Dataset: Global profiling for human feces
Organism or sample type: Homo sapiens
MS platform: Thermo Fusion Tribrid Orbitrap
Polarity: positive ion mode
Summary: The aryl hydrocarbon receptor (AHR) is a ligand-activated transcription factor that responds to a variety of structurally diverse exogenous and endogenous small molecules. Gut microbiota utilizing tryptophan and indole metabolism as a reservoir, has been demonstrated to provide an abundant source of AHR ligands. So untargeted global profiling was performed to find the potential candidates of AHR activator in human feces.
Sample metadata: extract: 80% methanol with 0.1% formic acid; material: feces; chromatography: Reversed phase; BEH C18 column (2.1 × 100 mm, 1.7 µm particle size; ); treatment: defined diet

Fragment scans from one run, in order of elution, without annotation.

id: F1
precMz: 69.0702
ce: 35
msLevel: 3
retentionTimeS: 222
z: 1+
#mz|Abundance
50.2044|67
52.2274|66
53.0843|74
56.6954|67
57.6917|100
58.8602|84
62.4451|79
64.1636|87
65.3429|72
66.1394|73

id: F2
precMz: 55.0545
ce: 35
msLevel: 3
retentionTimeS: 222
#mz|Abundance
50.5661|100

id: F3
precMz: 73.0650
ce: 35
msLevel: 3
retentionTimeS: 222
#mz|Abundance
51.3112|86
54.6107|66
55.0546|100

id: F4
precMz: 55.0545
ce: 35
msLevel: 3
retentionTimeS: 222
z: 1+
#mz|Abundance
52.1812|84
53.1583|94
53.4896|100

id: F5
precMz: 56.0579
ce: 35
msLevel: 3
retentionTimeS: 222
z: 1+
#mz|Abundance
51.7409|100
52.5964|85

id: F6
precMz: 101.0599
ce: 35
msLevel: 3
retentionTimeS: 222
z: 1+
#mz|Abundance
51.5118|27
55.0544|100
63.2452|30
63.4327|26

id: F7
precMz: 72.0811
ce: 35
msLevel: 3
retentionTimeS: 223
#mz|Abundance
55.0546|10
56.0498|13
57.0577|21
66.7308|3
70.0652|19
72.0810|100

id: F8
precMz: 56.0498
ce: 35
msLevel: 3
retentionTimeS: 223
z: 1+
#mz|Abundance
50.2484|25
50.8342|18
51.0725|22
52.5349|21
53.1856|22
53.7695|20
56.0499|100

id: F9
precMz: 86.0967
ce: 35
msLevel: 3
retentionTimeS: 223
#mz|Abundance
67.8590|100
74.2790|95

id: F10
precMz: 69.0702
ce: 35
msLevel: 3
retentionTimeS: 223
#mz|Abundance
51.5084|78
52.5928|85
52.8586|98
55.3447|88
60.0711|91
60.2074|80
61.5495|82
62.0038|79
63.3818|100
66.6485|82

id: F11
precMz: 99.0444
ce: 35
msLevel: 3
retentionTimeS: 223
#mz|Abundance
57.1614|100
62.7701|92

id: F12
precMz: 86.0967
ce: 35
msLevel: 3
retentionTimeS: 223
#mz|Abundance
56.8650|26
62.6817|25
66.6788|25
67.3927|28
68.2618|24
69.6308|23
74.6673|24
76.8241|27
77.8220|25
86.0968|100

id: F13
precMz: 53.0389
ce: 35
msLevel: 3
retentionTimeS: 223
#mz|Abundance
50.3315|100

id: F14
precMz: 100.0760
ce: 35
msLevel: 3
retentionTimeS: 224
#mz|Abundance
55.0543|11
56.0496|50
59.8340|4
82.0654|9
100.0759|100

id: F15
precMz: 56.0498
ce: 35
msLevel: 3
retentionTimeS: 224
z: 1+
#mz|Abundance
54.0877|17
56.0496|100

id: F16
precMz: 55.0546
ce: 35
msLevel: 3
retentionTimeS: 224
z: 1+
#mz|Abundance
54.9064|100

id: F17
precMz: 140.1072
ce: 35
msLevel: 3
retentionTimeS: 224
#mz|Abundance
90.9622|42
97.7202|31
112.1115|49
140.1068|100

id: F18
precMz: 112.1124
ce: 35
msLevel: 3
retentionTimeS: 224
#mz|Abundance
55.0544|10
56.0501|9
70.0655|20
83.0736|14
84.0809|23
112.1124|100

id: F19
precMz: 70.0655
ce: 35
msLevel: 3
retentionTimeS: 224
#mz|Abundance
50.2736|31
55.6918|34
56.4845|28
58.4354|33
63.0644|27
64.8360|28
65.8383|30
66.4492|26
67.9585|28
70.0653|100

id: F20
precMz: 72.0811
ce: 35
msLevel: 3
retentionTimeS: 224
#mz|Abundance
55.0546|100
56.0499|39
57.0578|69

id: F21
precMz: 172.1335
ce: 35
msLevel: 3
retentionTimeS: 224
#mz|Abundance
55.0545|100
62.4278|9
72.0809|58
99.8456|10
101.0598|27
122.2851|9
148.1686|14

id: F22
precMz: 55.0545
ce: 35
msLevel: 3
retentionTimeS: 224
#mz|Abundance
50.8278|91
51.0850|97
51.7025|100

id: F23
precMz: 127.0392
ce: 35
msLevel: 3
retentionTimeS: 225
#mz|Abundance
53.0388|9
55.0179|4
81.8521|3
109.0287|9
127.0390|100

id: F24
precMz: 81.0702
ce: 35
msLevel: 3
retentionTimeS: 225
#mz|Abundance
53.0390|100
60.0066|18
79.0547|72
81.0701|64

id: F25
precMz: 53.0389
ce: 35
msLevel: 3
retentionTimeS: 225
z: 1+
#mz|Abundance
51.0233|100
53.0389|63

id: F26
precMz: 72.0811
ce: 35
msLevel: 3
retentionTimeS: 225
#mz|Abundance
53.0389|9
55.0545|100
56.0496|21
57.0576|75
72.0811|25

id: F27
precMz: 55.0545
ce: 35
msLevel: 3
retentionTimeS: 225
#mz|Abundance
54.8033|72
55.0545|100

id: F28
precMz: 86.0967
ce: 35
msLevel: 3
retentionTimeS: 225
#mz|Abundance
57.5154|100
77.5766|80

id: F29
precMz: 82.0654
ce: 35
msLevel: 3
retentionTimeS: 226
#mz|Abundance
55.0546|100
59.6368|37
64.3785|41
67.0419|51
72.8123|35
77.6453|39
82.0657|52

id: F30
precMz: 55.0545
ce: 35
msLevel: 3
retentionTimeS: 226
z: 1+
#mz|Abundance
52.4792|73
53.0162|100

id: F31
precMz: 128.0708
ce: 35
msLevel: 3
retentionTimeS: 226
#mz|Abundance
87.8645|100
119.1093|99

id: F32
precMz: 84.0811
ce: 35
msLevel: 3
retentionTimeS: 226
#mz|Abundance
55.0547|6
56.0497|38
82.0657|8
84.0810|100

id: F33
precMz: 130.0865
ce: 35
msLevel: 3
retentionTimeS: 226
#mz|Abundance
58.3478|100

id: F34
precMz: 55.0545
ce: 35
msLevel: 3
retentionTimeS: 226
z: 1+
#mz|Abundance
50.0472|100
50.4381|79

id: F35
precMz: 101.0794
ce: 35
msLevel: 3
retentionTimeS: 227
#mz|Abundance
50.8759|96
51.8071|87
52.3255|89
60.9675|90
64.2385|94
69.0372|90
69.6386|91
70.2923|100
91.9856|94
97.7167|89

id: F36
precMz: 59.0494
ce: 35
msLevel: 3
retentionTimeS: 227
#mz|Abundance
52.5326|88
52.9232|88
53.7692|98
53.9386|100

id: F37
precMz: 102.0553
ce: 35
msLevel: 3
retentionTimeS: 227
#mz|Abundance
51.1796|12
56.0497|100
58.0655|57
70.5139|13
74.0602|32
98.7382|14
102.0550|64

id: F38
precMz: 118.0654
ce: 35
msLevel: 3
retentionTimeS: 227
#mz|Abundance
63.1947|7
67.2290|7
76.0242|8
76.0424|8
91.0542|97
118.0651|100

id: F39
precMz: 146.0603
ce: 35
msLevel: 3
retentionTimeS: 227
#mz|Abundance
63.2079|4
91.0545|35
107.7294|4
117.0565|7
118.0651|100

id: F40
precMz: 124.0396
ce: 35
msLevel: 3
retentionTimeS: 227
#mz|Abundance
53.0389|4
78.0340|27
80.0496|44
84.8079|4
96.0445|11
124.0393|100

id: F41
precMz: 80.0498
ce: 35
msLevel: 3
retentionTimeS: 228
#mz|Abundance
53.0388|17
67.3023|2
78.0337|2
80.0497|100

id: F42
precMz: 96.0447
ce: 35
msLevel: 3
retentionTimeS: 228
#mz|Abundance
68.0497|9
78.0336|19
91.6398|4
96.0444|100

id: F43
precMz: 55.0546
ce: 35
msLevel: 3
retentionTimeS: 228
#mz|Abundance
50.2278|100
50.7852|88

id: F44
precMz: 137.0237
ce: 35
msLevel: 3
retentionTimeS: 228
#mz|Abundance
53.0388|50
55.0178|47
78.5557|23
81.0338|100
109.0280|25

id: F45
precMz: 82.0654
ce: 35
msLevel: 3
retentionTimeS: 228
#mz|Abundance
54.2081|71
60.2877|100
61.5045|86
63.1127|82
65.1034|77
66.7234|70
67.6217|72
69.7594|77
69.8668|72
71.0749|77

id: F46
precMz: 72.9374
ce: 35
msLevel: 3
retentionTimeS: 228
#mz|Abundance
55.9347|42
58.8155|10
63.3018|8
66.5234|9
72.9375|100

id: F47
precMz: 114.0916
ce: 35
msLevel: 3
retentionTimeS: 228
#mz|Abundance
65.5329|39
114.0915|100

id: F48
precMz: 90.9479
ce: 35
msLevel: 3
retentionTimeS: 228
#mz|Abundance
62.1403|67
72.9372|100

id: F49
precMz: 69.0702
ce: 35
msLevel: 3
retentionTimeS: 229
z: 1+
#mz|Abundance
67.2259|100

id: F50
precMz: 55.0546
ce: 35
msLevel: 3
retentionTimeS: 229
#mz|Abundance
50.0740|71
50.4212|91
51.4629|100
53.2595|95

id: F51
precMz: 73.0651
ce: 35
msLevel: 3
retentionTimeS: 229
#mz|Abundance
68.8099|100

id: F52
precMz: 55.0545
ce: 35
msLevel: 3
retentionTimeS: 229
#mz|Abundance
50.5083|80
51.0944|76
51.6868|100
51.7497|76

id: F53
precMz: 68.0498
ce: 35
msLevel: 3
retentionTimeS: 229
#mz|Abundance
68.0498|100

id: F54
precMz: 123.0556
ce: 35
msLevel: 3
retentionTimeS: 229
#mz|Abundance
64.4596|8
68.0498|100
96.0449|8
105.0452|18
123.0559|36

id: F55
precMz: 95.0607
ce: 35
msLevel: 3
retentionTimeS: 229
#mz|Abundance
50.9375|54
68.0499|48
95.0606|100

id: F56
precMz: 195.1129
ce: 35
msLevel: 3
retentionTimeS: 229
#mz|Abundance
55.0544|52
55.2094|28
88.8747|28
95.0604|49
126.3013|28
133.0771|100
178.2784|43
195.1143|54

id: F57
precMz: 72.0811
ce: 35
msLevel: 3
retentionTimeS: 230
#mz|Abundance
55.0375|3
55.0546|9
56.0499|13
57.0575|19
70.0655|21
72.0810|100

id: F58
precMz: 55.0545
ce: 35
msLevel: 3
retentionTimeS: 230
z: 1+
#mz|Abundance
53.2261|100

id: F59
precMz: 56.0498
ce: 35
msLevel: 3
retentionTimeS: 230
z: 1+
#mz|Abundance
50.3503|25
50.8018|25
51.9803|22
56.0500|100

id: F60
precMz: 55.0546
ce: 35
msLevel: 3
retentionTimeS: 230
#mz|Abundance
52.0916|100

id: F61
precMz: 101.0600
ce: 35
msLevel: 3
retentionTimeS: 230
#mz|Abundance
55.0547|100
55.8536|26
56.0751|23
60.6240|23
61.0447|24
65.6061|23
66.8148|23
80.7553|23
81.5056|24
83.1322|22

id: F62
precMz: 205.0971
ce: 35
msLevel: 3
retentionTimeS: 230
#mz|Abundance
83.0496|79
106.0651|92
127.8563|27
148.1879|33
149.0711|29
161.0720|74
172.1666|24
178.2777|100
187.0886|32
205.0959|25

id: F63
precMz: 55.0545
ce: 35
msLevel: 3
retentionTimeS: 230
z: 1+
#mz|Abundance
52.1495|100
52.9104|98

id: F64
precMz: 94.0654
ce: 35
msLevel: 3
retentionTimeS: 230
#mz|Abundance
87.0374|18
94.0659|100

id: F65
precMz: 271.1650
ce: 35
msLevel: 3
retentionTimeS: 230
#mz|Abundance
115.2730|90
148.1858|84
174.7280|100

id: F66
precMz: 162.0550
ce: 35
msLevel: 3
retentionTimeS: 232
#mz|Abundance
116.0496|29
119.5677|2
134.0610|9
144.0444|32
162.0551|100

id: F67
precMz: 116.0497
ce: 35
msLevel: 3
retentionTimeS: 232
#mz|Abundance
56.3258|3
63.0232|11
89.0387|100
90.0343|4
116.0494|74

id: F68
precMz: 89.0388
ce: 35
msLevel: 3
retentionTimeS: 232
#mz|Abundance
51.7531|5
63.0232|56
65.1959|5
76.3475|5
89.0387|100

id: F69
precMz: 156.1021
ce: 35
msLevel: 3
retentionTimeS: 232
#mz|Abundance
54.2215|57
57.3890|56
63.2428|58
63.7365|53
72.1085|55
105.0918|58
118.4390|58
124.3566|62
148.1799|100
152.3009|56

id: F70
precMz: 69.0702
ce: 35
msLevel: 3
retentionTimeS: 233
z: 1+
#mz|Abundance
51.0233|100
53.0480|37
59.0795|38
65.0390|62

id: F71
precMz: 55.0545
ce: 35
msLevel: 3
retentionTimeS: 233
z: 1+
#mz|Abundance
51.0233|100

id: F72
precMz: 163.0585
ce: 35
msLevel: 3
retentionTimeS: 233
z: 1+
#mz|Abundance
90.0423|3
116.0506|11
117.0530|39
134.0600|3
135.0637|19
136.5054|3
144.0452|6
145.0477|41
148.1749|4
163.0582|100

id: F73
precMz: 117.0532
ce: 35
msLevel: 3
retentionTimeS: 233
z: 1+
#mz|Abundance
63.5741|7
89.0387|36
90.0421|100
117.0530|74

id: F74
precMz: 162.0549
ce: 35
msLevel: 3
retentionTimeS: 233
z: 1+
#mz|Abundance
97.1625|8
102.2687|8
116.0497|33
117.0531|95
134.0605|15
135.0636|33
144.0457|22
145.0477|100
162.0557|49

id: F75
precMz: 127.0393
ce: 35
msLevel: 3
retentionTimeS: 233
#mz|Abundance
53.0340|3
53.0391|12
55.0181|4
109.0291|9
127.0389|100

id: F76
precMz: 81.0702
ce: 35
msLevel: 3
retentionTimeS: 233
#mz|Abundance
53.0391|95
79.0545|100
81.0703|74

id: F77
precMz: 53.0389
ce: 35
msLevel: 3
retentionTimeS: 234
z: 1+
#mz|Abundance
51.0235|100

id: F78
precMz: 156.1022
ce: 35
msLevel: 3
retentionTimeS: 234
#mz|Abundance
55.0546|69
61.1975|70
62.6603|65
69.0703|100
112.2516|65
130.7881|66
131.2844|65
148.1776|86

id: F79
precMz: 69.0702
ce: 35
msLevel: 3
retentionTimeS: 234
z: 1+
#mz|Abundance
51.0232|100
52.0002|39
60.4262|43
65.0388|69

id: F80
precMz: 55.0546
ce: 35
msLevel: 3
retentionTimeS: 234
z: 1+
#mz|Abundance
51.0232|100
51.5663|27

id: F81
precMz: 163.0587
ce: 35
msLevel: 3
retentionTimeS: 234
#mz|Abundance
50.4635|18
73.8236|20
75.0309|19
80.6057|19
117.0544|30
137.7294|20
145.0466|26
148.1853|28
163.0589|100

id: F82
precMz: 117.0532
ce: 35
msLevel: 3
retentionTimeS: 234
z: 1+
#mz|Abundance
63.0235|9
75.7763|7
89.0388|24
90.0423|100
117.0530|77

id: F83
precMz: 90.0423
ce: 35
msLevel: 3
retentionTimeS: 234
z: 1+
#mz|Abundance
63.0234|56
64.0266|45
90.0423|100

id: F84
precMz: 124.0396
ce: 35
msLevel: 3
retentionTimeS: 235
#mz|Abundance
78.0341|31
80.0497|54
96.0451|13
124.0395|100

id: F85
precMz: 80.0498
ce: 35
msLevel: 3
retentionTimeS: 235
#mz|Abundance
53.0388|14
70.0494|2
80.0496|100

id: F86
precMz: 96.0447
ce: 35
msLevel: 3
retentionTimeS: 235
#mz|Abundance
63.6744|4
68.0497|10
78.0340|20
96.0444|100

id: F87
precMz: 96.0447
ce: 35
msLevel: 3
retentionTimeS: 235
#mz|Abundance
68.0497|12
78.0344|3
86.2719|1
96.0445|100

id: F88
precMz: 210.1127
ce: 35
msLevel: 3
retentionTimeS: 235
#mz|Abundance
77.4237|46
96.0441|93
103.2112|44
108.5480|42
135.3898|53
148.1664|64
148.1879|49
178.2706|100
178.3030|47

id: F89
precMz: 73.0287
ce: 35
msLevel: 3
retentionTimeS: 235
#mz|Abundance
51.2410|33
55.0183|100
55.0547|41
68.0498|55

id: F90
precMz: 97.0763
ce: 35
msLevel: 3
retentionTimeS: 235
#mz|Abundance
56.4586|3
70.0653|33
80.3334|4
88.9112|4
97.0762|100

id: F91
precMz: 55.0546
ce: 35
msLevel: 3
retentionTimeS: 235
#mz|Abundance
54.1902|88
54.4187|87
55.3699|85
55.5286|100

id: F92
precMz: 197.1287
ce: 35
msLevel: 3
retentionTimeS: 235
#mz|Abundance
55.0545|36
55.3132|4
59.0492|6
60.0411|4
63.1852|4
97.0762|100
101.0597|10
158.9703|4
178.2854|6
197.1299|13

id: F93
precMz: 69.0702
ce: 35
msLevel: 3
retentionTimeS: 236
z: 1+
#mz|Abundance
51.8237|61
52.9239|65
54.5026|63
55.6804|78
56.7219|60
62.7074|100
63.3545|80
64.0900|59
65.7862|67
67.3712|68

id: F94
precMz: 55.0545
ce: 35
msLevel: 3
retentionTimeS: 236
#mz|Abundance
50.8607|99
53.1758|100

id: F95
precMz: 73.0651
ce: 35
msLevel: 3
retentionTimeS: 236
#mz|Abundance
52.4402|40
55.0548|100

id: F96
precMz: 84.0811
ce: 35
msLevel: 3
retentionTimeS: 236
#mz|Abundance
55.0546|5
56.0497|34
60.3088|2
67.0549|2
82.0655|9
84.0810|100

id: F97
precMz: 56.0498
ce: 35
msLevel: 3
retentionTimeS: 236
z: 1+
#mz|Abundance
52.9412|100

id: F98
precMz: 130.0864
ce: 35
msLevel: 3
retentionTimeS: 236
#mz|Abundance
92.6404|85
121.4654|100

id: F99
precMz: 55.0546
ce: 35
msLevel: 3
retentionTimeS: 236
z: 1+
#mz|Abundance
52.0026|100
52.0881|93
52.4386|84

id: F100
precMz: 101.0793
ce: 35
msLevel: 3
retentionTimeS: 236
#mz|Abundance
82.1986|80
96.5230|100
101.0793|79
